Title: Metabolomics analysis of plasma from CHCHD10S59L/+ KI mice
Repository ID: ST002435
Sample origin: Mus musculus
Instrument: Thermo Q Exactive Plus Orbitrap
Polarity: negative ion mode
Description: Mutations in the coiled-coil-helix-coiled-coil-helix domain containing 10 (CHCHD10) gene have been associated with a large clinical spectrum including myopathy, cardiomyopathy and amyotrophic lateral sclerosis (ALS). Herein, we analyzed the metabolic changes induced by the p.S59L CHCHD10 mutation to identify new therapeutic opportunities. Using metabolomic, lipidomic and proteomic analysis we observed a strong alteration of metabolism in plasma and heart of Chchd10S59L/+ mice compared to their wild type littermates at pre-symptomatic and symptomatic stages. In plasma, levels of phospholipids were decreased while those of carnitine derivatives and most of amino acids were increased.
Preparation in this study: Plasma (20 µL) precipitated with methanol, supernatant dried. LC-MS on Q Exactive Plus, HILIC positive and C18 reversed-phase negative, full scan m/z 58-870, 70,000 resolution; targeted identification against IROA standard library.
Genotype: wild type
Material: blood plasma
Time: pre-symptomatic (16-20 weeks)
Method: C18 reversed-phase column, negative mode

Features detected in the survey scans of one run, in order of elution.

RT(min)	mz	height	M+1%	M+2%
1.63	463.944	1.4e5	-	-
1.63	367.011	8.6e5	-	-
1.63	99.924	7.8e5	-	-
1.63	218.943	3.5e5	-	-
1.63	196.028	3.0e5	-	-
1.63	331.996	2.8e5	-	-
1.63	331.046	2.6e5	-	-
1.63	268.044	1.3e5	-	-
1.64	220.003	4.6e5	-	-
1.64	218.948	1.7e5	-	-
1.64	296.960	1.4e5	-	-
1.64	331.072	5.4e5	-	-
1.64	404.017	2.5e5	-	-
1.64	351.016	2.4e5	-	-
1.64	441.035	1.6e5	-	-
1.64	100.011	1.6e5	-	-
1.64	269.053	1.3e5	-	-
1.65	254.982	6.5e5	-	-
1.65	214.950	4.6e5	-	-
1.65	484.004	4.2e5	-	-
1.65	290.966	3.7e5	-	-
1.65	258.032	2.5e5	-	-
1.65	358.011	1.9e5	-	-
1.65	210.019	1.4e5	-	-
1.65	326.972	1.4e5	-	-
1.65	206.915	1.3e5	-	-
1.65	99.924	7.7e5	-	-
1.65	236.969	5.1e5	-	-
1.65	646.029	2.5e5	-	-
1.65	198.934	2.5e5	-	-
1.65	124.006	2.2e5	-	-
1.65	217.944	8.9e5	-	-
1.65	272.994	2.3e5	-	-
1.65	278.864	1.4e5	-	-
1.65	430.068	1.4e5	-	-
1.66	130.086	5.1e5	-	-
1.66	383.957	2.7e5	-	-
1.66	214.996	2.1e5	-	-
1.66	412.061	2.1e5	-	-
1.66	292.962	1.6e5	-	-
1.66	245.878	1.5e5	-	-
1.66	285.963	4.5e5	-	-
1.66	408.993	2.2e5	-	-
1.66	432.121	2.2e5	-	-
1.66	499.978	2.0e5	-	-
1.66	186.040	1.8e5	-	-
1.66	265.903	1.5e5	-	-
1.66	318.999	1.5e5	-	-
1.67	235.919	4.5e5	-	-
1.67	301.026	2.4e5	-	-
1.67	262.910	1.3e5	-	-
1.67	427.966	1.3e5	-	-
1.67	554.124	3.2e5	-	-
1.67	257.948	2.5e5	-	-
1.67	237.916	2.1e5	-	-
1.67	325.932	1.7e5	-	-
1.67	275.866	1.5e5	-	-
1.67	201.802	1.4e5	-	-
1.67	398.993	1.3e5	-	-
1.68	99.925	7.4e5	-	-
1.68	347.031	3.6e5	-	-
1.68	199.941	3.4e5	-	-
1.68	391.020	2.7e5	-	-
1.68	304.034	1.9e5	-	-
1.68	323.935	4.5e5	-	-
1.68	632.961	3.2e5	-	-
1.68	252.943	2.5e5	-	-
1.68	157.013	2.0e5	-	-
1.68	355.007	1.4e5	-	-
1.69	175.024	5.4e5	-	-
1.69	259.963	3.5e5	-	-
1.69	200.971	3.1e5	-	-
1.69	153.868	2.2e5	-	-
1.69	259.947	1.4e5	-	-
1.69	299.969	1.3e5	-	-
1.70	233.947	8.8e5	-	-
1.70	243.881	7.5e5	-	-
1.70	155.865	1.4e5	-	-
1.70	185.006	1.4e5	-	-
1.70	275.010	1.3e5	-	-
1.70	118.926	4.3e5	-	-
1.70	251.913	3.9e5	-	-
1.70	160.061	1.8e5	-	-
1.71	381.006	1.9e5	-	-
1.72	185.056	5.8e5	-	-
1.72	378.870	1.3e5	-	-
1.74	118.926	4.0e5	-	-
1.74	78.958	2.7e5	-	-
1.74	352.015	1.8e5	-	-
1.74	89.032	1.3e5	-	-
1.74	178.017	6.6e5	-	-
1.74	371.001	5.4e5	-	-
1.74	283.995	1.8e5	-	-
1.74	99.925	6.1e5	-	-
1.74	157.013	1.3e5	-	-
1.75	460.923	6.0e5	-	-
1.75	356.007	2.4e5	-	-
1.75	159.893	1.6e5	-	-
1.76	235.072	1.4e5	-	-
1.76	574.060	1.9e5	-	-
1.77	307.178	2.1e5	-	-
1.77	287.982	1.9e5	-	-
1.77	173.081	1.6e5	-	-
1.78	144.066	1.3e5	-	-
1.78	524.940	1.5e5	25	-
1.78	461.926	1.3e5	-	-
1.79	261.851	3.3e5	-	-
1.79	205.035	3.1e5	-	-
1.79	295.005	1.3e5	-	-
1.79	241.892	1.3e5	-	-
1.79	362.051	5.8e5	18	-
1.79	558.065	5.3e5	21	-
1.79	255.822	4.3e5	-	-
1.79	207.836	3.0e5	-	-
1.79	122.893	2.8e5	-	-
1.79	160.841	1.5e5	-	-
1.80	118.926	3.8e5	-	-
1.80	205.839	2.9e5	-	-
1.80	157.862	2.3e5	-	-
1.80	215.886	1.4e5	-	-
1.80	159.859	1.3e5	-	-
1.82	216.099	2.2e5	-	-
1.82	215.868	1.5e5	-	-
1.82	195.810	8.0e5	-	-
1.83	342.120	5.1e5	17	-
1.83	111.019	5.0e5	-	-
1.83	180.066	1.7e5	-	-
1.84	118.926	3.9e5	-	-
1.84	244.060	1.4e5	-	-
1.84	341.040	2.5e5	-	-
1.85	99.925	5.7e5	-	-
1.85	405.901	5.6e5	15	31
1.85	147.029	4.8e5	7	-
1.85	367.928	4.6e5	-	-
1.85	257.820	4.0e5	-	-
1.85	360.999	2.6e5	26	-
1.85	333.095	6.5e5	13	-
1.85	393.942	3.9e5	-	-
1.85	110.024	3.4e5	-	-
1.85	377.956	2.0e5	-	-
1.85	306.059	1.6e5	-	-
1.86	114.933	6.3e5	-	-
1.86	200.056	3.9e5	12	-
1.86	369.925	2.7e5	-	-
1.86	152.034	1.6e5	-	-
1.86	403.904	6.2e5	-	-
1.86	111.019	4.7e5	-	-
1.86	342.988	2.3e5	-	-
1.86	386.006	1.3e5	-	-
1.87	311.050	1.9e5	-	-
1.87	530.060	1.3e5	-	-
1.89	347.110	4.3e5	-	-
1.89	400.022	1.7e5	-	-
1.90	114.933	6.4e5	-	-
1.90	224.023	4.0e5	-	-
1.90	118.932	1.5e5	-	-
1.90	99.925	5.6e5	-	-
1.91	237.934	5.0e5	7	-
1.91	248.966	1.7e5	27	21
1.91	145.061	1.2e5	-	-
1.91	102.055	1.2e5	-	-
1.91	232.998	2.9e5	-	-
1.91	245.983	2.7e5	-	-
1.91	78.958	2.2e5	-	-
1.91	222.989	1.8e5	-	-
1.92	259.999	7.6e5	10	-
1.92	171.027	3.4e5	-	-
1.92	202.965	3.0e5	-	-
1.92	59.012	2.9e5	-	-
1.92	185.962	2.3e5	-	-
1.92	245.967	1.9e5	-	-
1.92	364.890	1.7e5	-	-
1.92	546.960	1.4e5	-	-
1.92	243.968	1.4e5	-	-
1.92	204.965	1.3e5	-	-
1.92	99.925	5.0e5	-	-
1.92	297.945	1.3e5	-	-
1.93	199.805	5.1e5	-	-
1.93	273.888	1.6e5	-	-
1.93	156.894	1.6e5	-	-
1.93	239.931	1.9e5	-	-
1.93	231.899	1.4e5	-	-
1.94	259.816	1.5e5	-	-
1.97	99.925	5.4e5	-	-
1.98	142.050	4.0e5	8	-
1.99	664.057	7.9e5	36	14
1.99	711.072	2.2e5	-	-
1.99	762.026	1.7e5	38	-
1.99	709.113	9.1e5	30	-
1.99	119.034	4.5e5	-	-
1.99	633.128	3.5e5	29	14
2.00	614.145	2.5e5	-	-
2.00	173.008	1.8e5	-	-
2.00	85.028	1.7e5	-	-
2.00	637.602	1.3e5	45	-
2.00	231.015	3.4e5	-	-
2.01	144.923	6.3e5	-	-
2.01	99.925	5.1e5	-	-
2.02	129.018	4.3e5	-	-
2.02	649.100	1.8e5	-	-
